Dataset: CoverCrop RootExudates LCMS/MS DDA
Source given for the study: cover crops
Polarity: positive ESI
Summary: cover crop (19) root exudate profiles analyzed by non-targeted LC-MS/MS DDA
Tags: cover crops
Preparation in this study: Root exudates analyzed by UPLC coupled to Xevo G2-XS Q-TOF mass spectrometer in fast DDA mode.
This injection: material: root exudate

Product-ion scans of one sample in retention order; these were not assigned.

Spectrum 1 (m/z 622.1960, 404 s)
Peak m/z  intensity
149.024  12
157.046  3
207.066  100
208.068  7
208.076  2
265.107  58
266.110  8
309.044  2
587.177  6
588.177  2

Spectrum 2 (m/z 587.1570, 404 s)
Peak m/z  intensity
149.023  41
149.033  9
157.049  11
189.054  9
207.066  100
247.094  12
247.106  11
265.108  17
277.080  11
587.161  13

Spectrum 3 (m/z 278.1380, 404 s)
Peak m/z  intensity
136.077  2
150.091  100
151.096  7
178.085  6
196.132  2
201.046  33
218.160  2
232.168  8
260.165  11

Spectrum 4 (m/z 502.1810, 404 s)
Peak m/z  intensity
220.099  3
305.098  8
306.104  3
331.115  52
332.118  8
345.057  3
403.099  100
404.104  24
444.156  7
444.174  8

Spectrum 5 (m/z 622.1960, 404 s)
Peak m/z  intensity
149.019  4
149.026  6
157.049  4
207.066  100
208.065  3
208.077  7
265.107  52
266.109  8
266.122  3
587.180  9

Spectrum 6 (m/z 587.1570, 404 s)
Peak m/z  intensity
149.023  43
157.050  7
189.050  10
189.060  9
207.065  100
208.075  10
247.093  12
247.102  8
248.100  6
265.117  10

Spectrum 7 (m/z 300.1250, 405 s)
Peak m/z  intensity
107.090  66
146.086  100
165.130  54
191.078  64
208.063  89
219.087  84
237.170  74
242.180  54
253.172  57
273.097  83

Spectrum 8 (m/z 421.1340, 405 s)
Peak m/z  intensity
127.037  15
134.035  17
149.023  59
189.055  43
207.064  51
266.111  28
277.067  41
363.119  16
403.154  100
404.152  22

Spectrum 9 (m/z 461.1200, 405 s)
Peak m/z  intensity
149.025  52
189.055  36
207.065  47
229.050  35
247.049  27
247.058  71
247.097  52
265.106  100
389.243  29
403.102  46

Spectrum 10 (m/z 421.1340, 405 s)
Peak m/z  intensity
149.023  100
189.052  29
200.080  26
207.063  55
207.076  31
221.147  21
265.111  38
341.216  19
386.175  21
403.159  25

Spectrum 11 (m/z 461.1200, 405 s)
Peak m/z  intensity
189.053  24
200.148  31
207.068  58
215.131  25
247.057  100
247.095  39
265.112  34
403.100  28
404.114  30
421.155  34

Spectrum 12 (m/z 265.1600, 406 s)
Peak m/z  intensity
83.085  4
83.089  4
101.035  53
108.044  3
108.054  2
121.028  13
149.023  100
150.026  8
183.114  6
251.166  3

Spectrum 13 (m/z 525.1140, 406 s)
Peak m/z  intensity
149.024  16
207.066  18
229.049  32
247.053  12
265.107  52
305.096  17
305.106  10
453.115  100
454.113  8
454.133  13

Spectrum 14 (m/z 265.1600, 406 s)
Peak m/z  intensity
101.035  11
121.029  8
149.023  100
150.027  4

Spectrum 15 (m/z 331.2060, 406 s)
Peak m/z  intensity
121.077  25
124.054  28
161.100  27
203.106  79
203.120  26
204.169  38
204.178  59
215.107  37
313.186  83
331.203  100

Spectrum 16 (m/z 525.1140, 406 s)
Peak m/z  intensity
149.024  20
207.068  20
229.048  27
230.051  5
247.058  18
265.108  52
279.084  5
305.102  23
453.117  100
454.118  18

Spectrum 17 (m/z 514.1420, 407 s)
Peak m/z  intensity
149.025  57
150.026  19
207.069  39
208.068  24
265.107  68
266.110  88
266.125  25
267.112  100
268.117  69
289.095  13

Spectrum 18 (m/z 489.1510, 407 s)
Peak m/z  intensity
149.023  100
150.028  3
189.057  9
207.065  68
208.066  3
208.076  3
265.107  72
266.106  4
266.117  2

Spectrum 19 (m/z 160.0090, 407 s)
Peak m/z  intensity
77.039  100
78.044  23
102.034  16
102.040  10
104.050  10
105.033  17
115.053  58
115.058  22
130.066  10
133.027  29

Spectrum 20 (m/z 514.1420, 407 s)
Peak m/z  intensity
149.024  62
150.025  19
150.036  16
207.065  36
208.068  24
265.106  46
266.112  100
267.110  63
267.121  42
268.115  49

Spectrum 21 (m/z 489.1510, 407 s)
Peak m/z  intensity
149.023  100
161.065  2
207.064  56
208.069  8
265.107  78
266.110  12

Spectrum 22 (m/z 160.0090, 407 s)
Peak m/z  intensity
77.039  86
77.046  37
102.035  19
104.029  21
105.033  32
115.054  100
117.073  10
130.030  11
133.026  15
133.033  18

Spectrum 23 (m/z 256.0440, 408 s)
Peak m/z  intensity
97.046  30
121.028  36
145.013  100
146.012  62
149.023  94
160.008  57
198.128  41
198.149  36
199.135  82
213.149  31

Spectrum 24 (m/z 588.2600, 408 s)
Peak m/z  intensity
100.113  100
149.028  8
207.067  23
208.071  9
220.957  7
248.100  9
263.024  11
265.122  7
277.082  7
278.995  8

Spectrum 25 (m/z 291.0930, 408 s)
Peak m/z  intensity
77.037  3
105.033  100
106.037  8
149.025  5
149.033  4
173.062  7
176.964  3
185.094  12
203.104  3
220.949  3

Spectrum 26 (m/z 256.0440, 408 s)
Peak m/z  intensity
105.068  31
119.085  57
124.033  31
137.096  53
140.083  38
145.016  100
150.141  62
160.005  58
200.137  48
213.155  56

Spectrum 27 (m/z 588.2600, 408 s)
Peak m/z  intensity
100.113  100
101.117  9
114.102  8
149.025  16
157.053  6
204.978  6
207.065  45
208.071  18
278.995  9
516.435  6

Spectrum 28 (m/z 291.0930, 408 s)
Peak m/z  intensity
105.033  100
105.043  14
109.062  7
111.042  5
130.979  6
145.064  6
173.061  21
185.095  21
185.104  7
186.103  5

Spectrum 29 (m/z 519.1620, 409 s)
Peak m/z  intensity
136.974  15
149.018  14
149.027  12
157.048  13
157.086  14
197.085  13
207.065  32
265.107  76
279.088  32
305.099  100

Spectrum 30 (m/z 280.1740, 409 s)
Peak m/z  intensity
121.026  15
181.134  18
201.047  20
201.058  18
202.043  29
202.054  100
236.145  16
250.159  12
251.164  14
265.181  24
